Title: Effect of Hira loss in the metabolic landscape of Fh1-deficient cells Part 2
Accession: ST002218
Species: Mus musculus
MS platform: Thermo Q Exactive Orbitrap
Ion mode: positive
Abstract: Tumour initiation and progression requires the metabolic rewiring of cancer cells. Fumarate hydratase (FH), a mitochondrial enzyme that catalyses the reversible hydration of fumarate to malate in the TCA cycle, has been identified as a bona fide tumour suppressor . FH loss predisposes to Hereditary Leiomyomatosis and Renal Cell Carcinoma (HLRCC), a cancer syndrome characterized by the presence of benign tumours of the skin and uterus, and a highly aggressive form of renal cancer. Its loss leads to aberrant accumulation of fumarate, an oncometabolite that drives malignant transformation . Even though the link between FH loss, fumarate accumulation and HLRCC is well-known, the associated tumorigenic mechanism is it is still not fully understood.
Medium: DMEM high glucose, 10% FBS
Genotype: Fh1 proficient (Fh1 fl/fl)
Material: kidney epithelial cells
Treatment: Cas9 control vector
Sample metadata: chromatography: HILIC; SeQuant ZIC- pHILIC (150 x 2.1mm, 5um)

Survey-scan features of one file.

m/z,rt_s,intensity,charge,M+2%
455.188,247,1.0e5,-,-
405.190,247,1.0e5,-,-
132.096,248,1.1e6,-,-
98.984,248,4.8e5,-,-
487.653,248,1.2e5,-,-
132.117,251,1.1e6,-,-
132.088,251,6.6e5,-,-
132.090,251,3.1e5,-,-
86.105,251,1.4e5,-,-
424.363,251,1.2e5,-,-
175.133,251,1.1e5,-,-
305.159,251,1.1e5,-,-
114.091,252,1.1e6,-,-
132.143,252,7.9e5,-,-
132.093,252,4.2e5,-,-
184.060,252,2.2e5,-,-
220.101,253,3.3e5,-,-
174.014,253,3.3e5,-,-
242.083,253,2.2e5,-,-
325.038,253,1.5e5,-,-
187.108,254,8.6e5,1,-
129.102,254,5.6e5,-,-
350.192,254,3.0e5,-,-
198.087,254,2.2e5,-,-
209.069,254,1.9e5,-,-
734.560,254,1.5e5,-,-
180.159,254,1.5e5,-,-
210.113,254,1.3e5,-,-
133.099,256,1.1e6,-,-
194.118,256,7.2e5,-,-
257.053,256,2.4e5,-,-
505.221,256,2.3e5,-,-
87.093,256,1.5e5,-,-
204.132,256,1.4e5,-,-
126.091,256,1.4e5,-,-
158.118,256,1.3e5,-,-
610.184,256,1.3e5,-,-
106.086,257,1.2e5,-,-
108.081,257,1.2e5,-,-
318.154,257,1.0e5,-,-
98.984,258,4.9e5,-,-
385.101,258,3.9e5,-,-
132.080,258,2.1e5,-,-
202.071,258,2.0e5,-,-
191.103,258,1.8e5,-,-
415.133,258,1.6e5,-,-
137.079,258,1.3e5,-,-
94.065,258,1.3e5,-,-
125.107,258,1.2e5,-,-
170.129,258,1.1e5,-,-
209.092,259,7.1e5,1,-
132.118,259,5.7e5,-,-
142.086,259,2.3e5,-,-
318.300,259,2.3e5,-,-
303.056,259,2.1e5,-,-
212.126,259,1.4e5,-,-
201.087,259,1.3e5,-,-
198.185,259,1.2e5,-,-
354.036,259,1.2e5,-,-
173.092,259,1.2e5,-,-
171.076,261,7.6e5,-,-
88.076,261,5.1e5,-,-
132.087,261,3.8e5,-,-
452.167,261,2.9e5,-,-
237.170,261,1.6e5,-,-
788.612,261,1.2e5,-,-
526.431,261,1.1e5,-,-
264.159,261,1.1e5,-,-
84.044,262,2.7e5,-,-
208.064,262,1.1e5,-,-
116.071,263,6.4e5,-,-
150.058,263,4.3e5,-,-
192.065,263,1.4e5,-,-
329.159,263,1.2e5,-,-
596.189,263,1.1e5,-,-
118.081,265,7.5e5,-,-
204.113,265,2.1e5,-,-
73.065,265,1.8e5,-,-
342.202,265,1.1e5,-,-
186.113,265,1.1e5,-,-
145.049,266,5.0e5,-,-
217.118,266,4.1e5,-,-
300.121,266,1.7e5,-,-
373.164,266,1.4e5,-,-
216.098,266,1.2e5,-,-
424.363,266,1.1e5,-,-
118.080,267,4.1e5,-,-
118.052,267,3.6e5,-,-
221.138,267,1.6e5,-,-
462.096,267,1.5e5,-,-
140.068,267,1.4e5,-,-
246.133,267,1.3e5,-,-
264.124,267,1.2e5,-,-
185.128,267,1.1e5,-,-
127.073,268,1.0e6,-,-
186.124,268,1.9e5,-,-
222.170,268,1.5e5,-,-
144.065,268,1.5e5,-,-
371.218,268,1.2e5,-,-
177.055,268,1.2e5,-,-
118.076,270,3.2e5,-,-
380.174,270,1.2e5,-,-
130.086,271,1.2e6,1,44
118.050,271,3.5e5,-,-
118.098,271,3.4e5,-,-
394.189,271,2.6e5,-,-
138.066,271,1.9e5,-,-
183.078,271,1.8e5,-,-
100.112,271,1.6e5,-,-
316.284,271,1.4e5,-,-
522.379,271,1.3e5,-,-
141.066,272,3.9e5,-,-
496.421,272,1.1e5,-,-
132.117,273,7.1e5,-,-
444.270,273,3.2e5,-,-
112.051,273,2.1e5,-,-
784.582,273,1.8e5,-,-
212.065,273,1.5e5,-,-
87.044,273,1.5e5,-,-
212.127,273,1.4e5,-,-
88.076,275,5.4e5,-,-
115.075,275,2.6e5,-,-
515.315,275,2.1e5,-,-
132.086,276,8.7e5,-,-
132.119,276,5.7e5,-,-
288.192,276,3.9e5,-,-
107.070,276,1.6e5,-,-
359.217,276,1.6e5,-,-
280.139,276,1.5e5,-,-
133.099,277,1.1e6,1,-
211.069,277,1.1e6,-,-
136.076,277,1.1e6,-,-
132.144,277,8.8e5,-,-
119.083,277,8.3e5,-,-
132.061,277,7.0e5,-,-
172.060,277,5.5e5,-,-
257.148,277,5.3e5,-,-
132.112,277,3.1e5,-,-
132.122,277,2.9e5,-,-
195.123,277,2.7e5,-,-
209.069,277,2.4e5,-,-
319.054,277,1.8e5,-,-
87.093,277,1.4e5,-,-
166.107,277,1.4e5,-,-
340.122,277,1.3e5,-,-
102.128,278,1.1e6,-,-
193.095,278,9.7e5,1,-
343.190,278,8.0e5,1,-
132.109,278,6.8e5,-,-
176.139,278,3.5e5,-,-
132.058,278,3.1e5,-,-
176.066,278,2.3e5,-,-
129.066,278,1.7e5,-,-
423.183,280,1.2e6,-,-
514.312,280,7.1e5,-,-
458.103,280,4.9e5,-,-
534.327,280,4.2e5,1,-
118.095,280,2.7e5,-,-
132.077,280,1.7e5,-,-
132.143,281,6.4e5,-,-
460.099,281,5.1e5,-,-
164.092,281,3.8e5,-,-
478.265,281,3.8e5,-,-
132.113,281,3.5e5,-,-
320.181,281,3.0e5,-,-
403.112,281,2.9e5,-,-
82.065,281,1.4e5,-,-
98.984,282,4.5e5,-,-
80.049,282,2.6e5,-,-
350.326,282,1.3e5,-,-
86.098,283,4.3e5,-,-
192.024,283,3.1e5,-,-
86.100,283,1.7e5,-,-
248.149,285,4.0e5,-,-
227.114,285,2.9e5,-,-
291.070,286,3.6e5,-,-
131.107,286,2.4e5,-,-
108.081,286,1.4e5,-,-
144.102,286,1.3e5,-,-
502.157,286,1.3e5,-,-
506.205,286,1.0e5,-,-
336.177,287,1.5e5,-,-
154.086,287,1.5e5,-,-
212.072,287,1.2e5,-,-
150.052,289,8.3e5,-,-
137.046,289,4.8e5,-,-
148.060,289,2.2e5,-,-
269.088,289,2.1e5,-,-
200.176,289,2.0e5,-,-
421.200,289,2.0e5,-,-
150.035,289,1.7e5,-,-
410.184,289,1.5e5,-,-
730.536,289,1.4e5,-,-
268.104,289,1.2e5,-,-
307.044,289,1.2e5,-,-
150.045,290,2.0e5,-,-
172.110,290,1.0e5,-,-
123.055,291,8.0e5,-,-
213.094,291,3.8e5,-,-
150.068,291,2.2e5,-,-
